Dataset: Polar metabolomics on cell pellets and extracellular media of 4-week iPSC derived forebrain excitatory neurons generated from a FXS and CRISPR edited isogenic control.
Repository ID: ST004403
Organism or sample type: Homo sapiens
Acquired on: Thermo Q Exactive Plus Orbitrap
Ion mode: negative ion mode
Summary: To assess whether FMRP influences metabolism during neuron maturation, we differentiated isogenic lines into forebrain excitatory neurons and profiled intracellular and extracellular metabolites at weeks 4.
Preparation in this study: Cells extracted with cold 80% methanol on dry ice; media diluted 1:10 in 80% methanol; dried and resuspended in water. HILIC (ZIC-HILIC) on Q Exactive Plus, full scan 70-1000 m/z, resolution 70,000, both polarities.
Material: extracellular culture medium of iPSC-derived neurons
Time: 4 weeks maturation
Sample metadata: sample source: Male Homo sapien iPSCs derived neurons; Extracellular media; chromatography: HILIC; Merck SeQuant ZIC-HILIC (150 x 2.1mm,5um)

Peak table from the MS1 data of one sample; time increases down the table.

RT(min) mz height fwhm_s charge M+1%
12.19 104.024 6.2e5 46 - -
12.19 191.093 6.0e5 72 - -
12.19 127.050 5.8e5 50 - -
12.19 115.014 5.8e5 25 - -
12.19 185.046 5.5e5 48 - -
12.19 143.035 5.5e5 46 - -
12.19 176.057 5.5e5 49 - -
12.19 229.084 5.4e5 12 - -
12.19 177.041 5.4e5 50 - -
12.19 158.071 5.4e5 50 - -
12.19 149.035 5.3e5 58 - -
12.19 162.030 5.2e5 73 - -
12.19 190.062 5.0e5 49 - -
12.19 97.003 4.9e5 20 - -
12.19 199.073 4.8e5 49 - -
12.19 230.105 4.8e5 15 - -
12.19 172.051 4.7e5 49 - -
12.19 153.030 4.6e5 50 - -
12.19 100.003 4.6e5 30 - -
12.19 115.029 4.5e5 50 - -
12.19 144.019 4.4e5 45 - -
12.19 180.077 4.4e5 48 - -
12.19 219.088 4.3e5 71 - -
12.19 119.035 4.3e5 46 - -
12.19 146.046 4.3e5 30 - -
12.19 123.030 4.2e5 48 - -
12.19 94.040 4.1e5 48 - -
12.19 168.041 4.1e5 32 - -
12.19 165.041 4.1e5 50 - -
12.19 126.030 4.0e5 46 - -
12.19 79.029 4.0e5 48 - -
12.19 242.105 4.0e5 23 - -
12.19 84.019 3.9e5 43 - -
12.19 182.056 3.7e5 30 - -
12.19 230.068 3.5e5 23 - -
12.19 218.104 3.4e5 50 - -
12.19 115.050 3.3e5 56 - -
12.19 155.045 3.3e5 49 - -
12.19 223.074 3.3e5 15 - -
12.19 174.041 3.3e5 46 - -
12.19 93.045 3.3e5 48 - -
12.19 215.093 3.3e5 50 - -
12.19 224.094 3.2e5 14 - -
12.19 206.068 3.1e5 48 - -
12.19 269.116 3.0e5 14 - -
12.19 167.057 3.0e5 48 - -
12.19 227.068 2.9e5 13 - -
12.19 180.041 2.9e5 58 - -
12.19 95.060 2.9e5 79 - -
12.19 126.019 2.8e5 75 - -
12.19 188.046 2.8e5 42 - -
12.19 197.058 2.6e5 43 - -
12.19 141.066 2.6e5 81 - -
12.19 231.100 2.6e5 5 - -
12.19 164.057 2.6e5 22 - -
12.19 167.045 2.6e5 45 - -
12.19 216.052 2.6e5 48 - -
12.19 252.100 2.5e5 4 - -
12.19 195.052 2.5e5 23 - -
12.19 165.066 2.5e5 10 - -
12.19 127.014 2.5e5 30 - -
12.19 112.003 2.4e5 45 - -
12.19 137.071 2.3e5 50 - -
12.19 257.079 2.3e5 10 - -
12.19 168.077 2.3e5 72 - -
12.19 192.089 2.1e5 49 - -
12.19 72.008 2.1e5 140 - -
12.19 166.025 2.1e5 10 - -
12.19 233.104 2.0e5 6 - -
12.19 207.052 2.0e5 9 - -
12.19 170.072 2.0e5 49 - -
12.19 85.039 2.0e5 10 - -
12.19 248.079 1.9e5 3 - -
12.19 226.110 1.9e5 35 - -
12.19 204.077 1.9e5 33 - -
12.19 195.067 1.8e5 61 - -
12.19 199.098 1.8e5 27 - -
12.19 245.079 1.8e5 17 - -
12.19 129.045 1.8e5 16 - -
12.19 96.019 1.7e5 29 - -
12.19 296.127 1.7e5 13 - -
12.19 226.084 1.7e5 16 - -
12.19 203.068 1.7e5 9 - -
12.19 214.109 1.7e5 7 - -
12.19 244.120 1.6e5 5 - -
12.19 195.088 1.6e5 19 - -
12.19 169.061 1.5e5 12 - -
12.19 225.078 1.5e5 4 - -
12.19 223.083 1.5e5 9 - -
12.19 287.127 1.4e5 4 - -
12.19 196.072 1.4e5 12 - -
12.19 199.081 1.4e5 7 - -
12.19 236.079 1.2e5 10 - -
12.19 246.063 1.2e5 4 - -
12.19 232.120 1.1e5 6 - -
12.19 289.106 1.0e5 4 - -
12.19 287.090 1.0e5 4 - -
12.19 245.104 1.0e5 9 - -
12.24 158.943 1.3e5 13 - -
12.24 246.930 1.0e5 16 - -
